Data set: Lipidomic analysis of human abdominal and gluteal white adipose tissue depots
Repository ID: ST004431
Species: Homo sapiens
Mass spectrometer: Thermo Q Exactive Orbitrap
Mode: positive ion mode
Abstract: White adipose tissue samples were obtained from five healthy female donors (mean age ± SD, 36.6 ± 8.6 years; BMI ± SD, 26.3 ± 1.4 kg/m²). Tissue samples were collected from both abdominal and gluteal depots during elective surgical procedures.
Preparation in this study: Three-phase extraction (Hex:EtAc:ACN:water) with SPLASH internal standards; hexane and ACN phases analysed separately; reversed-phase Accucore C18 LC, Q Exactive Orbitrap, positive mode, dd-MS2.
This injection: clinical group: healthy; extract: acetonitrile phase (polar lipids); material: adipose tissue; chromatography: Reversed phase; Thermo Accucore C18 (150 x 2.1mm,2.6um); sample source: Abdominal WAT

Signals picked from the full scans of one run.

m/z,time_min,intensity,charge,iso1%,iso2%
782.496,8.55,3.8e5,1,64,-
569.386,8.55,3.7e5,1,32,-
971.733,8.55,3.3e5,-,-,-
791.530,8.55,2.6e5,1,46,-
564.431,8.55,2.6e5,-,-,-
546.490,8.55,2.0e5,-,-,-
804.477,8.55,1.8e5,-,-,-
742.539,8.55,1.1e5,-,-,-
585.360,8.55,9.4e4,-,-,-
802.537,8.55,8.3e4,-,-,-
375.845,8.55,5.9e4,-,-,-
494.355,8.55,5.3e4,-,-,-
505.353,8.55,4.9e4,-,-,-
978.835,8.59,3.2e5,-,-,-
999.767,8.59,1.8e5,-,-,-
356.390,8.59,5.6e4,-,-,-
557.416,8.59,5.1e4,-,-,-
389.589,8.63,9.1e4,-,-,-
299.222,8.63,6.8e4,-,-,-
337.236,8.63,6.7e4,-,-,-
268.200,8.63,6.1e4,-,-,-
752.522,8.68,2.6e5,1,49,-
764.560,8.68,1.1e5,-,-,-
409.273,8.68,5.5e4,-,-,-
306.243,8.68,5.5e4,-,-,-
417.804,8.68,5.2e4,-,-,-
414.868,8.68,5.1e4,-,-,-
558.859,8.68,4.8e4,-,-,-
792.580,8.72,2.6e5,1,38,-
339.290,8.72,2.0e5,-,-,-
828.553,8.72,1.8e5,1,50,-
788.564,8.72,1.7e5,1,49,-
874.558,8.72,9.7e4,-,-,-
809.519,8.72,6.5e4,-,-,-
283.227,8.72,4.9e4,-,-,-
252.998,8.72,4.5e4,-,-,-
443.833,8.72,4.4e4,-,-,-
890.577,8.77,3.5e5,-,-,-
760.203,8.77,2.5e5,1,70,59
494.567,8.77,1.9e5,1,35,-
860.597,8.77,5.9e4,-,-,-
439.817,8.77,5.7e4,-,-,-
670.563,8.77,5.6e4,-,-,-
802.597,8.77,5.3e4,-,-,-
1194.822,8.81,5.2e5,1,75,-
810.530,8.81,2.7e5,1,48,-
755.561,8.81,2.3e5,-,-,-
727.579,8.81,1.2e5,-,-,-
742.563,8.86,3.4e5,-,-,-
299.111,8.86,1.5e5,-,-,-
698.501,8.86,1.1e5,-,-,-
538.558,8.86,7.4e4,-,-,-
481.474,8.90,9.9e4,-,-,-
336.129,8.90,9.2e4,-,-,-
261.112,8.90,7.4e4,-,-,-
851.791,8.90,6.1e4,-,-,-
770.852,8.90,6.0e4,-,-,-
558.403,8.90,5.3e4,-,-,-
385.275,8.90,5.2e4,-,-,-
760.823,8.90,5.2e4,-,-,-
628.553,8.95,1.5e5,1,50,-
389.255,8.95,1.4e5,-,-,-
514.877,8.95,7.0e4,-,-,-
395.289,8.95,6.0e4,-,-,-
293.174,8.95,5.1e4,-,-,-
383.332,8.95,5.0e4,-,-,-
677.561,8.99,5.0e5,1,35,-
498.903,8.99,3.5e5,-,-,-
802.538,8.99,3.4e5,1,54,-
624.849,8.99,1.1e5,-,-,-
866.781,8.99,6.1e4,-,-,-
513.420,8.99,5.9e4,-,-,-
579.428,8.99,5.6e4,-,-,-
640.836,8.99,5.5e4,-,-,-
521.851,8.99,5.3e4,-,-,-
461.830,8.99,5.0e4,-,-,-
738.545,9.03,1.7e5,-,-,-
812.546,9.03,1.0e5,-,-,-
714.508,9.03,9.8e4,-,-,-
490.871,9.03,7.3e4,-,-,-
417.347,9.03,6.7e4,-,-,-
719.855,9.03,6.3e4,-,-,-
479.263,9.03,5.8e4,-,-,-
269.175,9.03,5.4e4,-,-,-
424.204,9.03,4.9e4,-,-,-
557.446,9.03,4.6e4,-,-,-
335.126,9.08,4.1e5,-,-,-
692.524,9.08,3.4e5,1,43,-
634.878,9.08,1.5e5,-,-,-
688.527,9.08,1.2e5,-,-,-
689.498,9.08,7.8e4,-,-,-
256.963,9.08,6.0e4,-,-,-
349.061,9.08,5.8e4,-,-,-
711.542,9.12,6.2e5,1,41,-
301.142,9.12,6.0e5,1,20,-
721.586,9.12,1.0e5,-,-,-
408.920,9.12,5.8e4,-,-,-
452.235,9.12,5.6e4,-,-,-
443.833,9.12,4.6e4,-,-,-
270.316,9.12,4.4e4,-,-,-
774.528,9.17,1.8e5,-,-,-
764.527,9.17,1.4e5,1,45,-
702.865,9.17,9.7e4,-,-,-
257.137,9.17,6.4e4,-,-,-
316.213,9.17,5.3e4,-,-,-
709.826,9.17,4.8e4,-,-,-
952.304,9.21,3.2e5,1,90,-
355.071,9.21,1.7e5,-,-,-
651.337,9.21,6.5e4,-,-,-
385.155,9.21,6.0e4,-,-,-
481.285,9.21,5.2e4,-,-,-
858.527,9.26,3.9e5,1,61,-
738.509,9.26,3.1e5,-,-,-
880.593,9.26,3.1e5,1,54,-
459.384,9.26,1.1e5,-,-,-
822.756,9.30,8.2e4,-,-,-
469.394,9.30,7.1e4,-,-,-
824.771,9.30,6.4e4,-,-,-
822.603,9.35,4.5e5,1,45,-
714.545,9.35,4.1e5,1,38,-
715.577,9.35,3.5e5,1,41,-
1024.680,9.35,3.5e5,-,-,-
533.419,9.35,2.2e5,-,-,-
631.493,9.35,1.8e5,-,-,-
682.365,9.35,1.8e5,-,-,-
794.570,9.35,1.6e5,1,56,-
626.537,9.35,1.3e5,-,-,-
850.787,9.35,1.2e5,-,-,-
273.185,9.35,6.7e4,-,-,-
786.602,9.35,6.6e4,-,-,-
328.257,9.35,6.3e4,-,-,-
475.311,9.35,6.0e4,-,-,-
804.552,9.39,4.9e5,1,49,-
343.296,9.39,3.6e5,-,-,-
854.570,9.39,3.4e5,1,47,-
1067.505,9.39,3.2e5,-,-,-
719.572,9.39,2.8e5,1,48,-
1016.507,9.39,2.7e5,-,-,-
266.173,9.39,2.7e5,-,-,-
796.631,9.39,2.7e5,1,47,-
740.526,9.39,2.6e5,-,-,-
801.586,9.39,2.1e5,-,-,-
955.758,9.39,2.0e5,1,50,-
989.489,9.39,1.8e5,-,-,-
1029.496,9.39,1.6e5,-,-,-
1051.481,9.39,1.4e5,-,-,-
449.361,9.39,1.4e5,-,-,-
824.663,9.39,1.1e5,-,-,-
371.328,9.39,1.1e5,-,-,-
257.100,9.39,8.6e4,-,-,-
287.149,9.39,7.5e4,-,-,-
530.443,9.39,7.5e4,-,-,-
411.173,9.39,7.3e4,-,-,-
448.352,9.39,7.2e4,-,-,-
257.191,9.39,7.1e4,-,-,-
285.243,9.39,7.0e4,-,-,-
265.217,9.39,7.0e4,-,-,-
558.474,9.43,5.1e5,1,34,-
640.589,9.43,3.8e5,1,43,-
383.316,9.43,3.0e5,-,-,-
714.508,9.43,1.9e5,-,-,-
586.505,9.43,1.2e5,-,-,-
251.001,9.43,8.2e4,-,-,-
370.129,9.43,8.0e4,-,-,-
417.378,9.43,6.2e4,-,-,-
283.227,9.43,5.7e4,-,-,-
592.458,9.48,5.0e5,-,-,-
433.368,9.48,4.1e5,1,24,-
585.357,9.48,3.2e5,-,-,-
415.358,9.48,2.3e5,-,-,-
577.520,9.48,2.2e5,-,-,-
828.475,9.48,1.8e5,-,-,-
719.426,9.48,9.6e4,-,-,-
362.291,9.48,8.1e4,-,-,-
806.493,9.53,3.9e5,1,49,-
559.435,9.53,2.7e5,-,-,-
356.910,9.53,7.7e4,-,-,-
856.509,9.57,5.2e5,1,45,-
554.480,9.57,1.8e5,-,-,-
717.562,9.57,1.3e5,-,-,-
268.213,9.57,7.5e4,-,-,-
515.893,9.62,1.2e5,-,-,-
634.877,9.62,1.1e5,-,-,-
556.861,9.62,1.1e5,-,-,-
306.852,9.62,9.1e4,-,-,-
369.888,9.62,7.4e4,-,-,-
311.258,9.62,6.8e4,-,-,-
445.369,9.66,2.0e5,-,-,-
675.415,9.66,9.8e4,-,-,-
279.181,9.66,8.2e4,-,-,-
385.179,9.66,6.9e4,-,-,-
862.626,9.71,5.0e5,-,-,-
826.560,9.71,1.3e5,-,-,-
1120.757,9.71,1.3e5,-,-,-
898.554,9.75,4.5e5,1,54,-
778.063,9.75,4.5e5,1,30,-
854.490,9.75,4.4e5,1,41,-
846.542,9.75,3.8e5,1,55,-
774.542,9.75,3.2e5,-,-,-
727.038,9.75,3.1e5,-,-,-
